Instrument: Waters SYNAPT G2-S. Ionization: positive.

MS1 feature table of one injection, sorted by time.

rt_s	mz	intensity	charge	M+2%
737	192.138	3.0e2	-	-
737	189.052	2.9e2	-	-
737	122.073	2.9e2	-	-
737	347.130	2.8e2	-	-
737	342.861	2.4e2	-	-
737	489.191	2.4e2	-	-
737	175.123	2.3e2	-	-
737	188.117	2.2e2	-	-
737	413.326	2.1e2	-	-
741	521.380	1.9e3	-	-
741	333.094	6.1e2	-	-
741	384.842	5.2e2	-	-
741	229.104	4.6e2	-	-
741	178.160	4.4e2	-	-
741	194.126	4.3e2	-	-
741	303.103	3.6e2	-	-
741	808.743	2.1e2	-	-
741	166.123	1.8e2	-	-
741	208.111	1.6e2	-	-
744	698.485	3.5e2	-	-
744	368.424	3.5e2	-	-
744	250.177	3.4e2	-	-
744	204.125	3.3e2	-	-
744	249.049	2.6e2	-	-
744	261.147	2.5e2	-	-
744	692.828	1.7e2	-	-
749	162.103	9.6e2	-	-
749	123.941	4.5e2	-	-
749	533.218	2.9e2	-	-
749	614.808	1.9e2	-	-
752	171.100	1.2e3	-	-
752	139.087	5.2e2	-	-
752	193.132	4.6e2	-	-
752	203.129	3.3e2	-	-
752	359.202	3.1e2	-	-
752	190.108	3.1e2	-	-
752	152.082	3.1e2	-	-
752	231.251	2.4e2	-	-
752	152.108	2.1e2	-	-
752	121.078	1.8e2	-	-
757	201.074	1.2e3	-	-
757	452.831	5.6e2	-	-
757	161.108	4.2e2	-	-
757	373.222	4.2e2	-	-
757	269.136	4.0e2	-	-
757	356.192	2.9e2	-	-
757	284.333	2.8e2	-	-
757	177.103	2.4e2	-	-
761	243.121	1.0e3	-	-
761	274.170	4.7e2	-	-
761	429.317	3.2e2	-	-
761	181.096	3.1e2	-	-
761	124.076	2.7e2	-	-
761	181.108	2.5e2	-	-
761	698.773	2.4e2	-	-
761	193.146	2.2e2	-	-
761	241.106	2.1e2	-	-
761	272.192	2.1e2	-	-
765	279.093	1.8e3	-	-
765	122.097	1.7e3	-	-
765	315.178	9.1e2	-	-
765	354.284	8.7e2	-	-
765	174.082	6.3e2	-	-
765	329.230	4.3e2	-	-
765	201.109	3.5e2	-	-
765	317.049	3.2e2	-	-
769	103.076	6.1e2	-	-
769	377.119	5.0e2	-	-
769	313.235	4.6e2	-	-
769	360.362	4.4e2	-	-
769	149.108	4.1e2	-	-
769	114.092	3.3e2	-	-
769	191.030	3.3e2	-	-
769	182.191	2.8e2	-	-
769	593.221	2.5e2	-	-
769	255.158	2.4e2	-	-
772	123.092	1.6e3	-	-
772	610.187	7.3e2	-	-
772	144.081	6.4e2	-	-
772	277.105	3.7e2	-	-
772	362.150	3.2e2	-	-
772	317.136	2.2e2	-	-
772	149.071	1.8e2	-	-
777	483.178	9.8e2	-	-
777	111.092	8.6e2	-	-
777	236.167	6.6e2	-	-
777	175.133	6.5e2	-	-
777	239.088	4.8e2	-	-
777	377.122	4.3e2	-	-
777	153.067	3.6e2	-	-
777	155.154	3.5e2	-	-
777	368.426	3.1e2	-	-
777	401.143	2.7e2	-	-
780	174.128	1.2e3	-	-
780	165.103	3.7e2	-	-
780	318.124	3.7e2	-	-
780	287.146	3.2e2	-	-
780	343.877	2.9e2	-	-
780	167.119	2.7e2	-	-
785	467.203	2.1e3	1	-
785	150.103	7.9e2	-	-
785	289.127	6.8e2	-	-
785	239.091	5.1e2	-	-
785	150.977	5.0e2	-	-
785	273.132	4.2e2	-	-
785	136.088	4.1e2	-	-
785	373.217	3.4e2	-	-
785	231.146	3.2e2	-	-
785	104.071	2.7e2	-	-
785	442.301	2.4e2	-	-
788	259.915	1.1e3	-	-
788	171.100	9.8e2	-	-
788	107.968	8.0e2	-	-
788	110.072	7.6e2	-	-
788	216.129	6.2e2	-	-
788	247.167	6.2e2	-	-
788	381.110	6.0e2	-	-
788	376.215	3.3e2	-	-
788	740.753	3.0e2	-	-
788	165.049	2.8e2	-	-
788	199.095	2.8e2	-	-
788	181.094	2.3e2	-	-
793	232.897	2.2e3	-	-
793	216.923	1.7e3	-	-
793	436.858	1.7e3	-	-
793	165.114	1.5e3	-	-
793	248.871	1.4e3	-	-
793	148.087	1.3e3	-	-
793	179.064	1.3e3	-	-
793	112.896	1.2e3	-	-
793	234.894	9.9e2	-	-
793	463.877	9.1e2	-	-
793	123.942	8.7e2	-	-
793	139.915	7.4e2	-	-
793	684.201	6.9e2	-	-
793	243.941	6.9e2	-	-
793	546.821	6.4e2	-	-
793	438.854	6.3e2	-	-
793	836.749	6.3e2	-	-
793	336.837	4.5e2	-	-
793	218.920	4.5e2	-	-
793	327.903	4.4e2	-	-
793	758.220	3.9e2	-	-
793	229.068	3.8e2	-	-
793	114.894	3.7e2	-	-
793	285.133	3.7e2	-	-
793	631.109	2.9e2	-	-
793	311.930	2.9e2	-	-
797	144.983	1.8e3	-	-
797	105.954	1.6e3	-	-
797	447.901	1.4e3	-	-
797	640.820	1.4e3	-	-
797	368.871	1.4e3	-	-
797	274.873	1.4e3	-	-
797	557.092	1.2e3	-	-
797	750.779	1.1e3	-	-
797	410.848	1.1e3	-	-
797	682.796	1.1e3	-	-
797	384.844	1.0e3	-	-
797	146.981	9.3e2	-	-
797	452.832	8.9e2	-	-
797	166.098	8.2e2	-	-
797	178.123	7.3e2	-	-
797	479.850	7.2e2	-	-
797	355.285	6.4e2	-	-
797	395.890	6.1e2	-	-
797	370.868	5.8e2	-	-
797	588.806	5.1e2	-	-
797	761.559	4.6e2	-	-
797	826.722	4.5e2	-	-
797	134.072	4.5e2	-	-
797	411.865	4.0e2	-	-
797	599.846	3.7e2	-	-
797	422.884	3.6e2	-	-
797	691.497	3.3e2	-	-
797	386.842	3.1e2	-	-
800	121.041	1.8e3	-	-
800	189.113	1.1e3	-	-
800	221.164	2.5e2	-	-
805	133.064	1.4e3	-	-
809	108.962	2.1e3	-	-
809	156.891	2.0e3	-	-
809	122.965	1.7e3	-	-
809	197.917	1.6e3	-	-
809	225.912	9.5e2	-	-
809	154.967	5.6e2	-	-
809	151.950	4.7e2	-	-
809	258.862	4.5e2	-	-
809	123.956	3.4e2	-	-
809	125.955	2.9e2	-	-
809	101.987	2.7e2	-	-
813	213.890	1.2e3	-	-
813	138.965	4.9e2	-	-
813	225.891	1.6e2	-	-
817	107.961	7.0e2	-	-
817	112.980	3.5e2	-	-
817	152.951	3.3e2	-	-
817	134.942	2.5e2	-	-
817	369.837	2.0e2	-	-
821	111.969	1.4e3	-	-
